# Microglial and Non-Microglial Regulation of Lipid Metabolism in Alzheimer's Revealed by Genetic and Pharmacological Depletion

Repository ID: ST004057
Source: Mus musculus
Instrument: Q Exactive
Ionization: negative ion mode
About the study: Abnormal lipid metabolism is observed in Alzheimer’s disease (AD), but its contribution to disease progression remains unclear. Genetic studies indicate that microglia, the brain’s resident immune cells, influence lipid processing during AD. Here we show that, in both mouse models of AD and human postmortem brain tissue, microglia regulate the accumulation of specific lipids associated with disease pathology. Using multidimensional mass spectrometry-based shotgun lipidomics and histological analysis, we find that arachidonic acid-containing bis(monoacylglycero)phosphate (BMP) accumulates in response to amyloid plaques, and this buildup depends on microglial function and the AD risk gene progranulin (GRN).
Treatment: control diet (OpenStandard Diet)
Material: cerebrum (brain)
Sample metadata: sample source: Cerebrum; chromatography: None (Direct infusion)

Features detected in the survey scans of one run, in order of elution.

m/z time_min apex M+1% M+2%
842.503 1.32 1.5e4 - -
678.463 1.32 3.2e4 - -
749.529 1.32 2.9e4 - -
785.550 1.32 2.8e4 - -
758.531 1.32 2.7e4 - -
850.548 1.32 2.7e4 - -
787.394 1.32 2.5e4 - -
758.386 1.32 2.4e4 - -
557.440 1.32 2.1e4 - -
973.548 1.32 2.1e4 - -
678.646 1.32 2.0e4 - -
867.505 1.32 1.9e4 - -
635.596 1.32 1.8e4 - -
976.782 1.32 1.8e4 - -
577.445 1.32 1.7e4 - -
607.565 1.32 1.7e4 - -
555.524 1.32 1.7e4 - -
699.476 1.32 1.6e4 - -
589.409 1.32 1.6e4 - -
647.237 1.32 1.5e4 - -
846.526 1.33 2.1e4 - -
651.554 1.33 1.9e4 - -
573.414 1.33 1.7e4 - -
776.556 1.34 2.5e4 - -
768.954 1.34 1.6e4 - -
781.530 1.35 2.8e4 - -
938.830 1.35 2.2e4 - -
722.450 1.35 1.8e4 - -
584.415 1.35 1.7e4 - -
877.588 1.35 1.3e4 - -
796.483 1.37 2.6e4 - -
768.528 1.37 1.9e4 - -
609.287 1.37 1.6e4 - -
793.499 1.37 1.5e4 - -
742.384 1.37 1.5e4 - -
587.430 1.37 1.3e4 - -
812.442 1.38 2.5e4 - -
637.538 1.38 2.4e4 - -
686.519 1.38 2.2e4 - -
617.369 1.38 1.5e4 - -
934.940 1.38 1.2e4 - -
569.455 1.39 2.2e4 - -
830.590 1.39 2.1e4 - -
564.342 1.39 1.7e4 - -
645.476 1.39 1.7e4 - -
581.424 1.39 1.7e4 - -
644.385 1.39 1.6e4 - -
646.360 1.40 2.6e4 - -
622.584 1.40 1.6e4 - -
564.278 1.43 1.3e4 - -
732.479 1.44 2.7e4 - -
704.405 1.44 1.6e4 - -
771.476 1.45 1.9e4 - -
613.539 1.45 1.5e4 - -
722.511 1.46 2.2e4 - -
826.567 1.46 2.2e4 - -
766.698 1.46 1.7e4 - -
603.388 1.46 1.3e4 - -
892.531 1.46 2.1e4 - -
644.957 1.46 2.0e4 - -
941.802 1.46 1.7e4 - -
913.578 1.46 1.6e4 - -
752.007 1.48 2.3e4 - -
862.555 1.48 2.0e4 - -
607.360 1.48 1.8e4 - -
765.524 1.48 1.8e4 - -
746.469 1.48 1.7e4 - -
871.531 1.48 1.6e4 - -
573.486 1.48 1.6e4 - -
579.534 1.48 1.6e4 - -
821.543 1.49 3.2e4 - -
860.541 1.49 2.3e4 - -
567.497 1.49 2.1e4 - -
609.948 1.49 2.1e4 - -
611.587 1.49 2.0e4 - -
604.313 1.49 1.9e4 - -
892.642 1.50 2.1e4 - -
623.296 1.50 1.7e4 - -
913.528 1.50 1.5e4 - -
553.278 1.52 2.1e4 - -
907.530 1.52 1.7e4 - -
948.839 1.52 1.5e4 - -
624.951 1.52 1.4e4 - -
626.542 1.53 3.3e4 - -
771.978 1.53 3.2e4 - -
785.490 1.53 3.1e4 - -
689.393 1.53 2.9e4 - -
768.955 1.53 2.9e4 - -
712.463 1.53 2.6e4 - -
749.530 1.53 2.6e4 - -
640.558 1.53 2.4e4 - -
697.596 1.53 2.1e4 - -
859.471 1.53 1.9e4 - -
715.000 1.53 1.7e4 - -
610.280 1.53 1.7e4 - -
779.711 1.53 1.6e4 - -
919.836 1.53 1.3e4 - -
937.938 1.59 1.7e4 - -
692.940 1.59 3.3e4 - -
746.970 1.59 2.5e4 - -
